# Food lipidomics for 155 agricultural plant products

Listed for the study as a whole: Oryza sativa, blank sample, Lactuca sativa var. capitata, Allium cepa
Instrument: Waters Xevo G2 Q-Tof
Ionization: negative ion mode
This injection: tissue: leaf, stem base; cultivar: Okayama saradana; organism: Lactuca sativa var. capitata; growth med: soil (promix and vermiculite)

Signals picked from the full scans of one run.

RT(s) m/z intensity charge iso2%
343 831.631 2.9e2 - -
343 804.568 1.6e2 - -
344 100.933 5.1e2 - -
344 696.467 3.0e2 - -
344 144.882 2.6e2 - -
344 1506.234 2.2e2 - -
344 754.618 2.1e2 - -
344 694.451 2.1e2 - -
344 187.943 1.9e2 - -
344 888.653 1.9e2 - -
345 843.604 5.6e2 - -
345 913.669 4.6e2 - -
345 802.557 4.0e2 - -
345 158.971 3.6e2 - -
345 952.526 2.2e2 - -
345 951.510 1.5e2 - -
345 969.680 6.6e2 - -
345 1051.750 4.1e2 - -
345 976.727 3.8e2 - -
345 885.630 3.6e2 - -
345 1052.739 3.2e2 - -
345 984.712 2.6e2 - -
345 844.644 1.9e2 - -
345 930.724 1.5e2 - -
345 1002.755 3.8e2 - -
345 1295.136 2.4e2 - -
346 1090.725 5.9e2 - -
346 872.694 4.6e2 - -
346 693.454 4.5e2 - -
346 814.639 2.9e2 - -
346 669.456 2.5e2 - -
346 136.051 1.9e2 - -
346 1064.709 5.3e2 - -
346 601.490 2.9e2 - -
347 842.581 4.2e2 - -
347 1064.694 2.5e2 - -
347 1031.679 2.5e2 - -
347 868.603 2.8e2 - -
347 859.629 5.6e2 - -
347 1125.694 3.7e2 1 -
347 1003.750 2.5e2 - -
347 955.723 2.3e2 - -
347 914.677 2.2e2 - -
348 1065.713 3.7e2 - -
348 1028.718 3.0e2 - -
348 921.603 2.3e2 - -
348 574.493 2.2e2 - -
348 1116.757 1.9e2 - -
348 695.466 6.5e2 - -
348 601.477 3.6e2 - -
348 940.683 3.4e2 - -
348 1141.726 2.4e2 - -
348 157.930 2.2e2 - -
348 697.488 2.1e2 - -
348 800.605 5.0e2 - -
348 898.625 4.1e2 - -
348 901.541 3.0e2 1 -
348 981.718 2.9e2 - -
348 134.039 1.6e2 - -
349 1076.742 5.0e2 - -
349 899.652 3.8e2 - -
349 123.059 2.0e2 - -
349 804.554 1.6e2 - -
349 859.615 6.6e2 1 -
349 873.614 4.8e2 - -
349 911.664 2.2e2 - -
349 320.718 2.0e2 - -
349 556.505 5.9e2 - -
349 187.940 1.6e2 - -
350 495.477 2.9e2 - -
350 934.601 2.3e2 - -
350 1069.703 3.0e2 1 -
350 722.603 2.1e2 - -
350 874.630 3.6e2 1 -
350 805.576 1.6e2 - -
351 768.650 6.2e2 - -
351 771.655 3.2e2 - -
351 1081.759 2.6e2 - -
351 721.618 6.4e2 - -
351 800.616 5.6e2 - -
351 898.640 3.6e2 - -
351 814.642 3.4e2 - -
351 688.604 2.3e2 - -
351 197.809 2.2e2 - -
352 767.656 6.5e2 - -
352 747.651 4.3e2 - -
352 940.710 3.7e2 - -
352 952.734 3.5e2 - -
352 766.649 3.3e2 - -
352 575.498 3.1e2 - -
352 860.649 2.9e2 - -
352 801.613 2.7e2 - -
352 913.658 5.1e2 - -
352 939.542 5.0e2 1 -
352 766.672 4.5e2 - -
352 672.477 3.8e2 - -
352 847.623 3.2e2 - -
352 697.479 3.0e2 - -
353 100.934 5.5e2 - -
353 854.605 4.0e2 - -
353 715.620 3.8e2 - -
353 1029.714 2.9e2 - -
353 800.540 2.5e2 - -
353 840.581 2.5e2 - -
353 669.452 2.5e2 - -
353 124.054 1.9e2 - -
353 144.880 1.9e2 - -
354 737.642 3.8e2 - -
354 952.744 3.5e2 - -
354 731.644 2.7e2 - -
354 320.719 2.3e2 - -
354 134.895 2.2e2 - -
355 158.977 6.2e2 - -
355 753.648 4.3e2 - -
355 547.477 4.0e2 - -
355 913.674 3.9e2 - -
355 782.613 2.5e2 - -
355 925.671 2.3e2 - -
355 758.646 2.2e2 - -
355 1030.738 1.6e2 - -
355 738.633 1.5e2 - -
355 736.652 6.1e2 - -
355 724.639 5.4e2 - -
355 754.644 5.0e2 - -
355 704.599 3.2e2 - -
355 783.658 2.2e2 - -
355 952.508 2.1e2 - -
355 941.691 1.6e2 - -
355 137.008 1.5e2 - -
356 793.610 3.7e2 - -
357 757.627 5.6e2 - -
357 842.584 4.3e2 - -
357 142.880 4.0e2 - -
357 779.643 4.0e2 - -
357 914.674 2.4e2 - -
357 854.653 2.1e2 - -
358 897.670 4.7e2 - -
358 691.439 2.0e2 - -
359 900.648 6.2e2 - -
359 671.474 6.0e2 - -
359 696.461 2.7e2 - -
360 911.663 4.7e2 - -
360 852.654 4.1e2 - -
360 899.678 2.2e2 - -
360 862.650 2.1e2 - -
361 983.728 4.5e2 - -
361 984.742 4.4e2 - -
361 1054.762 4.3e2 - -
362 838.627 3.2e2 - -
362 894.618 3.0e2 - -
362 926.564 2.3e2 - -
362 517.455 2.3e2 - -
362 797.617 2.3e2 - -
362 924.595 4.2e2 - -
362 505.455 3.0e2 - -
362 625.546 2.6e2 - -
362 766.617 2.3e2 - -
363 693.447 5.2e2 - -
364 799.624 1.9e2 - -
364 123.057 1.7e2 - -
365 322.720 2.1e2 - -
365 937.542 3.9e2 - -
366 742.660 3.4e2 - -
366 868.607 2.3e2 - -
366 666.639 6.8e2 - -
366 751.665 3.4e2 - -
367 1081.760 3.4e2 - -
367 599.526 2.0e2 - -
368 731.639 1.8e2 - -
368 900.687 1.5e2 - -
368 158.979 2.7e2 - -
369 672.471 4.1e2 - -
369 696.467 3.4e2 - -
369 895.664 2.3e2 - -
369 798.679 2.0e2 - -
369 142.885 1.9e2 - -
369 1003.743 6.8e2 - -
369 667.640 2.6e2 - -
369 913.680 1.9e2 - -
370 850.643 6.4e2 - -
370 794.668 4.8e2 - -
370 898.685 3.9e2 - -
370 741.623 2.8e2 - -
370 1223.840 2.6e2 - -
370 911.627 2.2e2 - -
370 748.639 1.7e2 - -
370 903.674 1.6e2 - -
370 697.467 2.9e2 - -
370 823.675 2.2e2 - -
371 1004.744 6.6e2 - -
371 851.633 5.0e2 - -
371 792.685 4.1e2 - -
371 876.651 3.8e2 - -
371 725.653 3.4e2 - -
371 505.473 2.3e2 - -
371 806.616 6.3e2 - -
371 766.627 3.5e2 - -
371 798.643 3.1e2 - -
371 1224.838 2.5e2 - -
371 874.688 2.0e2 - -
371 134.036 2.0e2 - -
372 100.936 5.2e2 - -
372 741.636 2.0e2 - -
373 1127.735 4.6e2 - -
373 136.054 3.0e2 - -
373 158.973 2.8e2 - -
373 897.675 5.3e2 - -
373 100.933 4.2e2 - -
373 937.522 3.8e2 - -
373 888.669 3.4e2 - -
373 822.645 2.9e2 - -
373 842.601 2.7e2 - -
373 127.050 1.5e2 - -
373 588.517 5.7e2 - -
373 869.640 5.3e2 - -
373 888.698 3.1e2 - -
373 899.697 3.0e2 - -
373 913.678 2.5e2 - -
374 807.611 4.0e2 - -
374 937.545 3.0e2 - -
374 756.672 3.0e2 - -
374 137.007 1.5e2 - -
374 876.659 6.2e2 - -
374 916.695 4.4e2 - -
374 934.707 3.9e2 - -
374 514.486 1.9e2 - -
374 109.043 6.2e2 - -
374 897.682 5.8e2 - -
374 694.447 3.1e2 - -
374 1101.769 2.6e2 - -
374 873.666 2.5e2 - -
374 905.648 2.5e2 - -
374 601.523 4.5e2 - -
374 916.682 3.6e2 - -
374 505.464 3.4e2 - -
374 669.442 2.8e2 - -
374 691.436 2.4e2 - -
374 895.668 2.1e2 - -
374 697.476 2.0e2 - -
374 602.518 1.8e2 - -
374 1032.774 1.6e2 - -
375 840.637 6.0e2 - -
375 1092.748 2.7e2 - -
375 872.575 2.6e2 - -
375 894.653 2.3e2 - -
375 123.057 2.1e2 - -
375 1582.058 1.7e2 - -
375 906.673 1.7e2 - -
375 824.559 2.7e2 - -
376 841.663 5.4e2 - -
376 877.648 5.0e2 - -
376 696.457 2.9e2 - -
376 134.040 1.8e2 - -
376 905.660 4.4e2 - -
376 902.679 3.8e2 - -
376 142.883 3.6e2 - -
376 931.681 2.7e2 - -
376 934.730 2.1e2 - -
376 136.043 1.4e2 - -
376 904.676 3.7e2 - -
377 842.592 3.1e2 - -
377 888.690 4.7e2 - -
377 938.536 3.2e2 1 -
377 852.654 3.0e2 1 -
377 828.568 1.7e2 - -
377 505.447 4.5e2 - -
377 913.685 3.9e2 - -
377 144.883 2.7e2 - -
377 903.665 2.4e2 - -
378 477.474 2.4e2 - -
378 802.546 1.8e2 - -
378 872.532 1.5e2 - -
378 696.470 5.0e2 - -
378 195.810 3.0e2 - -
378 825.620 1.5e2 - -
378 932.693 2.1e2 - -
378 826.543 2.0e2 - -
378 938.633 1.6e2 - -
378 841.632 6.9e2 - -
378 843.594 2.8e2 - -
378 924.703 1.5e2 - -
378 937.644 1.5e2 - -
379 841.649 5.6e2 - -
379 872.668 4.4e2 - -
379 1058.756 4.4e2 - -
379 829.658 3.0e2 - -
379 139.007 2.3e2 - -
379 106.040 1.7e2 - -
379 561.520 1.7e2 - -
379 827.659 1.6e2 - -
379 1055.764 6.2e2 - -
379 872.578 3.1e2 - -
379 1047.718 2.5e2 - -
379 670.453 1.7e2 - -
379 937.531 4.8e2 - -
379 861.634 2.6e2 - -
380 904.649 4.1e2 - -
380 322.720 1.9e2 - -
380 694.639 1.9e2 - -
380 747.633 6.6e2 - -
380 523.514 2.9e2 - -
380 903.656 2.8e2 - -
380 871.687 1.7e2 - -
380 842.582 2.6e2 - -
380 1056.764 3.0e2 - -
380 1441.891 2.3e2 1 -
380 134.037 1.5e2 - -
381 941.711 2.1e2 - -
381 871.630 6.7e2 - -
381 912.708 5.5e2 - -
381 748.643 5.2e2 - -
381 951.511 1.8e2 - -
381 872.560 1.5e2 - -
381 710.665 5.6e2 1 -
381 1058.776 3.2e2 - -
381 727.675 3.2e2 - -
381 872.622 3.0e2 - -
381 174.954 1.7e2 - -
381 1057.750 5.3e2 - -
381 762.594 2.1e2 - -
381 940.542 1.5e2 - -
382 693.450 6.4e2 1 -
382 158.975 5.4e2 - -
382 122.034 4.6e2 - -
382 726.666 3.7e2 - -
382 1083.752 2.6e2 - -
382 1199.848 1.6e2 - -
382 764.605 4.2e2 - -
382 829.648 3.8e2 - -
382 697.492 2.0e2 - -
382 840.633 3.5e2 - -
382 124.053 2.6e2 - -
382 886.698 2.7e2 - -
382 1084.766 1.6e2 - -
383 197.808 4.6e2 - -
383 159.975 1.6e2 - -
383 763.594 1.5e2 - -
383 913.687 3.6e2 - -
383 916.686 3.1e2 - -
383 1063.724 2.6e2 - -
383 871.637 4.6e2 - -
383 842.616 2.9e2 - -
383 901.673 2.6e2 - -
383 1105.732 1.8e2 - -
383 743.653 1.8e2 - -
384 1103.729 6.1e2 - -
384 1008.772 4.9e2 - -
384 144.880 4.2e2 - -
384 1068.758 3.6e2 - -
384 697.478 2.7e2 - -
384 939.534 2.1e2 - -
384 809.639 2.0e2 - -
384 670.471 1.8e2 - -
384 1041.740 1.6e2 - -
384 729.632 5.2e2 - -
384 219.845 1.7e2 - -
385 790.624 4.5e2 - -
385 826.624 3.4e2 - -
385 1073.746 3.4e2 - -
385 937.551 1.8e2 - -
385 693.648 1.7e2 - -
385 120.055 2.3e2 - -
385 1069.738 2.2e2 - -
386 551.551 4.6e2 - -
386 1125.708 2.3e2 - -
386 575.502 1.9e2 - -
386 852.632 5.1e2 1 -
386 899.688 3.5e2 1 -
386 752.673 2.1e2 - -
387 730.634 4.1e2 - -
387 142.883 2.3e2 - -
387 201.957 1.6e2 - -
387 124.050 1.5e2 - -
387 101.935 1.5e2 - -
387 1105.751 2.3e2 - -
387 843.587 1.9e2 - -
387 324.709 1.7e2 - -
387 731.626 3.8e2 - -
387 1443.921 3.7e2 - -
387 552.550 3.0e2 - -
387 951.508 1.9e2 - -
387 869.559 1.6e2 - -
387 911.684 1.5e2 - -
387 551.539 6.0e2 - -
387 776.698 2.7e2 - -
387 195.808 2.4e2 - -
387 221.841 1.7e2 - -
388 199.808 2.3e2 - -
388 123.057 1.8e2 - -
388 842.604 3.0e2 - -
388 855.659 2.6e2 - -
388 827.650 1.7e2 - -
388 871.625 3.5e2 - -
388 127.048 3.3e2 - -
388 1130.750 2.8e2 - -
388 670.442 2.2e2 - -
389 873.681 5.6e2 1 -
389 793.434 3.7e2 - -
389 1442.921 3.4e2 - -
389 868.612 1.8e2 - -
